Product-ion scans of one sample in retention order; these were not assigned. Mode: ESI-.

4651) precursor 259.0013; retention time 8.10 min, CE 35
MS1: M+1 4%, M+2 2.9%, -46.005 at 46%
strong (>30%): 61.9880 102.9486 146.9383 154.9924 174.9987
medium (5-30%): 58.9585 72.0266 76.9343 116.8427 129.9666 176.8492 191.9460 221.8425

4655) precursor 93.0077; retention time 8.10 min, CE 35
strong (>30%): 64.8449 70.6554 75.0013 83.8733 86.4594

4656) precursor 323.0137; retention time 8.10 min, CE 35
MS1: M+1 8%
strong (>30%): 61.9879 119.9465 178.9924 198.9988 219.0047
medium (5-30%): 59.8881 76.9522 84.9311 107.9404 128.9954 129.9752 249.0354 288.1412 289.2844 309.2348

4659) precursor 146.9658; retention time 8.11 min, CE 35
strong (>30%): 61.9881

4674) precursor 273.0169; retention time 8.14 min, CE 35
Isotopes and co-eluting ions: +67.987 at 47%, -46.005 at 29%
strong (>30%): 61.9880 128.9956 169.0078
medium (5-30%): 62.8854 92.9955 149.0014 149.9808 149.9880 150.0100 175.0963 189.0150 248.7247 270.2340

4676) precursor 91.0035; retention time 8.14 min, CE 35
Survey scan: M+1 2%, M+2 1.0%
strong (>30%): 53.6480 54.7890 56.6232 61.9421 65.1311 79.6456

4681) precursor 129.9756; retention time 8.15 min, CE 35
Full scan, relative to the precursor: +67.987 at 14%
strong (>30%): 61.9881
weak (<5%): 60.2121 73.9505 78.7598 98.5046

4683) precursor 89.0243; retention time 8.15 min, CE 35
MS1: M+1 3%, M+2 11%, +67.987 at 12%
strong (>30%): 89.0242
medium (5-30%): 58.7402 58.8867 69.3968 81.3986 83.5985

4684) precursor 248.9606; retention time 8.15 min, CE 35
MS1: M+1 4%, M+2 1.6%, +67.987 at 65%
strong (>30%): 112.9853
medium (5-30%): 92.9195 136.9094
weak (<5%): 129.0309 130.9704 180.2151

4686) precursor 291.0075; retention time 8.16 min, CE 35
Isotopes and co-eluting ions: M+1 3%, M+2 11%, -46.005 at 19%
strong (>30%): 116.9954 166.9923 186.9986 207.0050
medium (5-30%): 55.0576 61.9880 92.9953 151.0736 152.0998 162.8161 182.9878 192.9704 210.9817 244.7673

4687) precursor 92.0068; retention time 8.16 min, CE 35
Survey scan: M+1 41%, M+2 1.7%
strong (>30%): 54.5414 55.3883 60.8576 75.1985 87.7403

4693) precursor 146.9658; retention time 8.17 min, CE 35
strong (>30%): 61.9881

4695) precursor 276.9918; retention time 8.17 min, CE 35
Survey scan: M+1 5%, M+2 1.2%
strong (>30%): 192.9892
medium (5-30%): 212.9955
weak (<5%): 61.9880 78.9975 121.8853 134.9397 142.9920 170.9872 186.8837 190.9927 213.2648 257.1278

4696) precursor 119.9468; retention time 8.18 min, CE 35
strong (>30%): 61.9881
medium (5-30%): 50.9138 64.6234 72.5837 99.8496 113.8576 115.4993

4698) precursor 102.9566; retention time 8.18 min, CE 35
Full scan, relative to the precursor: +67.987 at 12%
strong (>30%): 52.9169 54.0262 59.2798 59.4847 62.0993 62.6982 73.9552 78.2176

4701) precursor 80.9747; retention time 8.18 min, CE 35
strong (>30%): 71.9144 73.6721 78.8388

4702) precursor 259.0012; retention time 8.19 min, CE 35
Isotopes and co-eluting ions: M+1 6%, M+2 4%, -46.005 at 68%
strong (>30%): 102.9486 146.9383 154.9923 174.9987
medium (5-30%): 51.0241 58.9585 61.9880 63.0029 163.0094 192.9912 198.9829 223.8383 256.9054

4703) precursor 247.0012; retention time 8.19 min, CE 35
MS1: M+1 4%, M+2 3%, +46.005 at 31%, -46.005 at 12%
strong (>30%): 68.9953 92.9957 94.9945 176.9982
medium (5-30%): 66.9317 79.8863 96.1155 118.1311 126.1307 138.9055 174.1802 182.1840

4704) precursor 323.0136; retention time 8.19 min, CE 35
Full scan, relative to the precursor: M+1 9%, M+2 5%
strong (>30%): 61.9881 119.9465 178.9922 198.9984 219.0048
medium (5-30%): 102.9562 108.8562 148.0431 239.0112 259.1529 277.8701 285.9920 293.8848 307.6767

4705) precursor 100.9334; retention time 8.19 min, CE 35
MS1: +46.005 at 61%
strong (>30%): 52.3053 56.9363 57.7528 58.1200 59.4358 61.3577 69.5674 70.3576 70.8001 77.7703 80.3003

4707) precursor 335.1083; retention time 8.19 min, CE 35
strong (>30%): 61.9880 95.9208 130.9439 186.9985 231.0047 243.8798 261.8906
medium (5-30%): 59.9604 116.9954 233.0627 283.7534 287.9886

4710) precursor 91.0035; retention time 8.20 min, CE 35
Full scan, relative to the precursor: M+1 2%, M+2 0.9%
strong (>30%): 83.3991

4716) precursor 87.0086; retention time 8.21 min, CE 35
strong (>30%): 51.9963 54.6395 68.9726 72.4774

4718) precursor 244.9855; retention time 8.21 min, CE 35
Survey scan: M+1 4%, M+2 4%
strong (>30%): 180.9892 204.9891
medium (5-30%): 61.9881 68.9953 166.9796 207.8735 224.9963

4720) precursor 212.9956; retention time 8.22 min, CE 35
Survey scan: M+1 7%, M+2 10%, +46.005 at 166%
strong (>30%): 192.9891
medium (5-30%): 85.5281 101.6284 143.3945

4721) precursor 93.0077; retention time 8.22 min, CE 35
strong (>30%): 54.1856 54.1979 61.4826 67.6624 74.4815 77.8630 80.2504

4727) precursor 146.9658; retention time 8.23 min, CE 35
strong (>30%): 61.9881

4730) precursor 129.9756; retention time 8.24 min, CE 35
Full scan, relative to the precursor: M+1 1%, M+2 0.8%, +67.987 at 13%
strong (>30%): 61.9881
weak (<5%): 80.9047 92.0877

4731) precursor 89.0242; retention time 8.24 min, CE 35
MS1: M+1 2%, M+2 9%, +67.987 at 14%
strong (>30%): 89.0242
medium (5-30%): 52.4015 56.2515 59.6534 63.0368 63.0433 64.5275 65.8401 66.1036

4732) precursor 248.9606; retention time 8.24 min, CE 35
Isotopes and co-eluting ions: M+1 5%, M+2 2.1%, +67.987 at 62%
strong (>30%): 112.9854
medium (5-30%): 92.9195 136.9095
weak (<5%): 104.1033 116.1020 203.1781 233.2579 247.0476

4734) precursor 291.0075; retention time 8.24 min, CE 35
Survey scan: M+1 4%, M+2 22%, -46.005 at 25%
strong (>30%): 166.9924 186.9986
medium (5-30%): 61.9879 92.9954 116.9953 130.9923 182.9874 207.0046

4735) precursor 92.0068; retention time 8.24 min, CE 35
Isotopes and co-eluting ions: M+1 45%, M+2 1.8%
strong (>30%): 60.4229 60.4641 86.8733

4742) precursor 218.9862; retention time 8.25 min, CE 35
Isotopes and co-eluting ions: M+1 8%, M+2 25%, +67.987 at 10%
strong (>30%): 127.1189 149.9786 149.9855 149.9996 150.0063 154.9471 218.9864
medium (5-30%): 78.0227 104.9956 148.1021

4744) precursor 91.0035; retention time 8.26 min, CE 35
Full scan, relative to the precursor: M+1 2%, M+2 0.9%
strong (>30%): 51.2211 51.3845 51.8317 54.4036 57.2673 71.2114 71.6875 72.3068 74.6639

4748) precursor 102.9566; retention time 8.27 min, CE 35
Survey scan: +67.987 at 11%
strong (>30%): 51.9359 54.3845 57.0342 70.3190

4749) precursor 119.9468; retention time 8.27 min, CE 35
strong (>30%): 61.9881
medium (5-30%): 54.0039 92.1180
weak (<5%): 105.0835

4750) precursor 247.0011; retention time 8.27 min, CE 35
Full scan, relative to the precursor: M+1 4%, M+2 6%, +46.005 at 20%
strong (>30%): 68.9954 92.9954 94.9945 176.9978
medium (5-30%): 56.9265 112.9849 113.0017 125.9794 162.1069 188.9852 234.2375

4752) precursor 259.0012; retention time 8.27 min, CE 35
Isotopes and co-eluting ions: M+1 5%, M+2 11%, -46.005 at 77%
strong (>30%): 102.9484 146.9382 154.9921 174.9986
medium (5-30%): 52.0709 58.9164 61.9880 91.0144 142.8808 162.9934 238.9930

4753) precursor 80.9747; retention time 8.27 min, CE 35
strong (>30%): 52.0542 54.6336 67.2222

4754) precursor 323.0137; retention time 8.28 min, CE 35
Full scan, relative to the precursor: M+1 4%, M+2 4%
strong (>30%): 61.9881 119.9465 178.9924 198.9989 219.0047
medium (5-30%): 50.0691 97.1027 128.9954 192.9892 239.0112 242.9883 291.8174

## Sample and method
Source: Vibrio cholerae
MS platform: Thermo Fusion Orbitrap
Method: rp neg
Material: bacterial cells
Strain: N16961 background
Sample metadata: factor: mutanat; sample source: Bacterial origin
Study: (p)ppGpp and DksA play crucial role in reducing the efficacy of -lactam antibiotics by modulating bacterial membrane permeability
